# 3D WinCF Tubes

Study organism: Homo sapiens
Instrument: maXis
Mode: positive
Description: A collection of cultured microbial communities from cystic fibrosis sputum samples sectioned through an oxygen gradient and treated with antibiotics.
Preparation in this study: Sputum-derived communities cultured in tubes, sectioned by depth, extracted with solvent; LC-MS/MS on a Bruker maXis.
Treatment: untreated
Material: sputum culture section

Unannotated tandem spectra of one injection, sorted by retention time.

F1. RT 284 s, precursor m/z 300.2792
- peak 284.194 I=54.2
- peak 284.166 I=100.0
- peak 244.082 I=52.5
- peak 235.162 I=45.8
- peak 228.140 I=54.2
- peak 213.996 I=55.8
- peak 185.080 I=45.0
- peak 176.067 I=46.7
- peak 172.080 I=44.2
- peak 168.036 I=44.2
- peak 159.068 I=97.5
- peak 141.002 I=45.0
- peak 125.991 I=52.5
- peak 116.014 I=49.2

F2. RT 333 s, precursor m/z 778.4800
- peak 518.751 I=9.0
- peak 418.997 I=9.7
- peak 404.241 I=9.3
- peak 391.346 I=11.5
- peak 387.046 I=10.0
- peak 331.999 I=10.7
- peak 294.071 I=10.0
- peak 262.170 I=9.3
- peak 261.166 I=14.1
- peak 260.165 I=100.0
- peak 259.041 I=9.5
- peak 190.022 I=11.0
- peak 128.073 I=11.9
- peak 84.044 I=9.8

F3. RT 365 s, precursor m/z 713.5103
- peak 437.191 I=3.3
- peak 300.310 I=16.4
- peak 299.306 I=100.0
- peak 283.281 I=6.3
- peak 282.280 I=19.2

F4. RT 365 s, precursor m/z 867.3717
- peak 825.289 I=5.0
- peak 752.976 I=3.9
- peak 691.935 I=4.3
- peak 607.565 I=3.7
- peak 486.056 I=3.8
- peak 456.166 I=6.3
- peak 455.168 I=14.5
- peak 454.173 I=37.6
- peak 453.274 I=3.9
- peak 453.168 I=100.0
- peak 437.197 I=8.0
- peak 416.146 I=4.2
- peak 393.739 I=3.9
- peak 123.114 I=4.2

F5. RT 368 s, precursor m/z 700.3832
- peak 579.183 I=8.1
- peak 511.118 I=10.6
- peak 448.144 I=7.1
- peak 438.289 I=6.8
- peak 438.195 I=8.6
- peak 437.190 I=18.1
- peak 288.181 I=13.0
- peak 287.181 I=12.8
- peak 286.226 I=6.9
- peak 286.178 I=100.0
- peak 286.095 I=6.5
- peak 268.268 I=6.3
- peak 239.246 I=6.8
- peak 134.018 I=5.8

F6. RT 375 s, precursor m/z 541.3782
- peak 274.209 I=3.1
- peak 273.205 I=18.6
- peak 272.201 I=100.0
- peak 271.188 I=18.2
- peak 270.184 I=94.5

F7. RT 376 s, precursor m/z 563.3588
- peak 310.184 I=11.5
- peak 295.189 I=17.3
- peak 294.181 I=100.0
- peak 292.169 I=46.6
- peak 291.188 I=11.7
- peak 289.198 I=30.8
- peak 288.193 I=22.6
- peak 273.201 I=41.7
- peak 272.203 I=26.9
- peak 269.171 I=12.2
- peak 254.144 I=12.4
- peak 239.123 I=14.7
- peak 203.089 I=11.3
- peak 110.071 I=12.8

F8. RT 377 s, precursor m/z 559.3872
- peak 303.025 I=4.9
- peak 290.200 I=5.1
- peak 289.244 I=6.7
- peak 289.199 I=25.6
- peak 288.195 I=98.5
- peak 288.161 I=4.7
- peak 284.269 I=5.3
- peak 282.903 I=5.1
- peak 273.204 I=34.4
- peak 272.200 I=100.0
- peak 271.189 I=6.1
- peak 270.186 I=44.7
- peak 244.166 I=5.3
- peak 242.163 I=4.6

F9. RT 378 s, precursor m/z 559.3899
- peak 414.942 I=3.7
- peak 297.219 I=3.8
- peak 290.197 I=4.1
- peak 289.200 I=27.7
- peak 288.238 I=5.8
- peak 288.195 I=92.7
- peak 273.207 I=21.7
- peak 272.200 I=100.0
- peak 271.188 I=15.4
- peak 270.968 I=3.8
- peak 270.186 I=27.3
- peak 203.072 I=4.2
- peak 82.943 I=4.3
- peak 80.883 I=3.6

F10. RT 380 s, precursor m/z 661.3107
- peak 661.307 I=16.8
- peak 575.176 I=13.0
- peak 559.157 I=13.0
- peak 351.284 I=13.7
- peak 348.304 I=34.0
- peak 347.304 I=100.0
- peak 336.301 I=20.1
- peak 335.302 I=99.4
- peak 302.099 I=14.3
- peak 276.117 I=12.6
- peak 245.033 I=13.9
- peak 221.138 I=12.8
- peak 216.232 I=12.6
- peak 203.023 I=12.6

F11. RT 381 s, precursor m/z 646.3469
- peak 646.347 I=22.2
- peak 499.289 I=17.0
- peak 475.211 I=24.3
- peak 354.233 I=14.0
- peak 353.230 I=22.2
- peak 336.302 I=17.9
- peak 335.302 I=100.0
- peak 331.152 I=7.7
- peak 325.320 I=10.6
- peak 316.106 I=8.0
- peak 315.105 I=19.7
- peak 308.292 I=7.1
- peak 274.843 I=6.6
- peak 183.096 I=7.6

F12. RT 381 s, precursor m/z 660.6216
- peak 506.777 I=9.1
- peak 421.058 I=12.1
- peak 370.859 I=10.1
- peak 351.242 I=10.3
- peak 348.303 I=31.6
- peak 347.302 I=100.0
- peak 336.307 I=18.6
- peak 335.300 I=77.0
- peak 325.264 I=8.6
- peak 256.972 I=9.8
- peak 225.995 I=9.4
- peak 219.966 I=9.4
- peak 211.213 I=10.7
- peak 135.077 I=10.7
